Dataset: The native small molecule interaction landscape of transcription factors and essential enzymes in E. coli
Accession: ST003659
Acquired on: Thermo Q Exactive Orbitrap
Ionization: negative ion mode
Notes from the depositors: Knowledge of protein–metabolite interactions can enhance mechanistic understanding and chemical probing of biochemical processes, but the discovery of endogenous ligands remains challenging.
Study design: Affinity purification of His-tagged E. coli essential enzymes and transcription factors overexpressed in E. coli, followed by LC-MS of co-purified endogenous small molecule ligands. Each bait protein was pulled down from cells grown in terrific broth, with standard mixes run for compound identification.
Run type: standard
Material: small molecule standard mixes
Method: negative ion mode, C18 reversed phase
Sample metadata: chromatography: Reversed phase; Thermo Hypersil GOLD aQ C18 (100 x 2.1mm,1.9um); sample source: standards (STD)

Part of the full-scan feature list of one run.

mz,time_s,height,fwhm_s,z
208.960,263,5.6e5,253,-
397.107,263,1.9e5,7,-
289.087,264,3.1e5,6,1
208.097,264,2.5e5,5,-
294.946,265,1.3e5,186,1
394.876,266,2.8e5,132,-
309.088,267,4.2e5,24,1
391.285,268,1.6e5,7,-
470.820,268,1.3e5,129,-
565.262,270,1.3e5,5,-
310.924,272,5.5e5,174,-
257.175,272,3.3e5,8,1
396.874,272,2.5e5,119,-
508.821,272,1.8e5,154,-
325.238,272,1.5e5,9,-
430.878,272,1.1e5,101,-
362.904,273,5.4e5,153,-
506.822,273,1.9e5,124,-
473.282,274,2.6e5,14,1
494.806,274,1.3e5,102,-
556.805,274,1.1e5,101,-
233.154,275,4.1e5,5,-
492.843,275,1.4e5,82,-
171.138,276,8.4e5,10,1
301.097,276,1.2e5,12,-
296.944,279,1.5e5,283,-
594.807,279,1.2e5,87,-
250.919,280,1.6e5,161,-
454.843,280,1.1e5,138,-
308.891,281,3.1e5,173,-
346.927,281,2.0e5,164,-
534.818,281,1.4e5,111,-
608.786,281,1.3e5,97,-
480.826,281,1.3e5,98,-
565.220,282,6.9e6,5,1
555.191,282,5.2e6,5,1
519.215,282,1.8e6,5,1
582.210,282,1.0e6,5,1
559.184,282,4.7e5,5,1
633.195,282,4.2e5,5,1
733.197,282,1.7e5,4,1
335.222,282,1.6e5,7,-
456.841,283,1.5e5,126,-
250.063,283,1.4e5,8,-
501.134,284,2.6e5,8,1
446.856,285,2.2e5,128,-
592.789,285,1.1e5,111,-
316.109,286,4.2e5,4,-
313.181,286,1.1e5,7,-
269.212,287,2.9e5,27,1
404.861,287,1.6e5,112,-
260.941,287,1.4e6,175,-
378.882,287,8.7e5,162,-
326.901,287,2.8e5,174,-
442.841,287,1.2e5,122,-
311.924,287,1.1e5,167,-
317.212,289,4.0e5,7,1
383.280,289,1.2e5,11,-
271.227,290,1.7e5,18,-
297.243,291,8.4e5,8,1
292.913,291,3.2e5,188,-
480.844,291,1.6e5,130,-
309.045,294,2.8e5,5,-
311.042,294,1.7e5,5,-
185.154,295,4.1e5,12,1
323.084,295,3.1e5,5,1
250.144,295,2.5e5,6,-
165.040,296,1.1e5,5,-
381.113,297,1.2e5,6,-
312.921,297,1.2e5,174,-
439.118,298,1.2e5,6,-
205.159,300,1.6e5,5,-
311.259,303,1.6e5,10,-
524.833,306,1.5e5,117,-
367.285,306,1.5e5,7,-
315.196,306,1.1e5,15,-
576.810,310,1.7e5,139,-
593.160,311,2.0e5,9,1
317.212,313,3.6e5,9,1
329.128,315,3.1e5,8,-
622.802,315,1.9e5,130,-
459.085,315,1.3e5,7,-
199.169,316,2.3e6,8,1
522.800,316,2.0e5,133,-
219.175,317,3.8e5,7,-
244.963,319,6.8e5,139,-
261.942,319,2.1e5,145,-
336.135,320,6.4e5,14,1
419.243,320,2.5e5,6,-
438.848,321,1.1e6,139,-
299.259,322,3.7e5,10,1
354.896,324,4.7e5,155,-
540.810,324,1.3e5,127,-
380.878,324,1.3e5,148,-
223.028,325,1.9e5,5,-
552.828,326,3.6e5,127,1
520.838,326,1.5e5,158,-
600.778,326,1.3e5,127,-
425.327,326,1.2e5,11,-
491.834,326,1.1e5,126,-
245.190,326,1.4e5,5,-
339.290,328,7.6e5,8,1
636.781,331,3.9e5,117,-
650.815,331,2.9e5,71,-
339.919,331,1.4e5,156,-
620.806,331,1.4e5,121,-
377.921,331,1.1e5,234,-
439.852,333,1.5e5,125,-
213.185,335,7.9e5,10,1
586.797,335,1.3e5,122,-
540.828,335,1.2e5,129,-
620.783,336,2.2e5,113,-
245.964,336,1.8e5,103,-
638.775,336,1.7e5,93,-
508.839,336,1.3e5,125,-
322.941,336,1.2e5,215,-
459.875,336,1.1e5,135,-
390.899,337,1.5e6,151,1
568.805,337,4.8e5,119,-
666.793,337,2.5e5,90,-
410.869,337,1.6e5,123,-
422.871,338,7.3e5,152,1
338.918,338,6.8e5,159,-
584.800,338,1.3e5,121,-
652.758,339,2.4e5,109,-
554.826,339,2.2e5,141,-
353.306,339,2.1e5,10,-
309.045,339,1.8e5,6,-
637.782,339,1.1e5,80,-
447.844,340,1.8e5,89,2
409.332,340,1.4e5,9,-
311.042,340,1.3e5,4,-
299.201,341,1.1e6,7,1
266.890,341,1.1e5,263,-
406.892,344,1.9e5,154,1
678.810,346,2.2e5,88,-
408.872,349,1.7e5,113,-
605.808,352,1.4e5,88,-
442.895,352,1.1e5,97,-
484.853,353,1.9e5,99,-
227.201,354,4.5e6,7,1
357.159,354,4.1e5,8,1
487.117,354,1.7e5,7,-
343.180,354,1.1e5,8,-
467.373,355,1.3e5,13,-
191.945,357,1.6e5,150,-
565.832,357,1.3e5,70,-
734.765,357,1.1e5,112,-
536.834,358,1.0e6,123,-
438.864,358,3.7e5,105,-
375.923,358,1.4e5,148,-
446.869,358,1.4e5,117,-
387.275,358,1.3e5,49,-
796.750,358,1.2e5,54,-
576.827,358,1.2e5,130,-
455.832,360,1.9e5,69,-
381.337,361,8.0e5,9,1
824.745,362,1.5e5,77,-
455.352,363,7.2e5,5,1
253.217,363,5.5e5,11,1
490.857,367,1.5e5,108,-
808.768,367,1.2e5,85,-
301.217,368,3.3e6,7,1
299.201,368,5.6e5,16,-
431.175,368,3.1e5,6,-
506.836,369,1.7e5,94,-
561.132,369,1.4e5,6,-
484.835,369,1.3e5,208,-
415.197,369,1.3e5,7,-
451.379,371,1.5e5,9,-
166.923,371,1.2e5,232,-
241.217,372,2.7e6,11,1
395.352,372,1.8e5,13,-
371.175,372,2.0e5,14,-
501.133,372,1.5e5,11,-
634.837,372,1.1e5,87,-
279.232,373,5.6e5,8,1
505.879,373,1.2e5,173,-
376.878,374,1.4e5,163,-
549.853,375,1.9e5,86,-
694.787,377,3.0e5,89,-
598.816,378,1.4e5,201,-
530.840,379,1.4e5,142,-
614.794,381,2.1e5,115,-
260.983,381,1.4e5,89,-
267.233,383,1.8e5,15,-
509.420,383,1.5e5,20,-
289.949,383,1.1e5,94,-
535.873,383,1.1e5,90,-
255.127,386,1.8e5,8,-
469.213,387,3.0e5,7,1
583.135,387,2.0e5,8,-
341.269,387,1.3e5,13,-
613.150,387,1.2e5,6,-
255.232,388,8.8e7,8,1
385.190,388,6.1e6,8,1
515.148,388,2.5e6,7,1
369.213,388,1.5e6,8,1
499.170,388,1.1e6,8,1
487.153,388,8.0e5,8,1
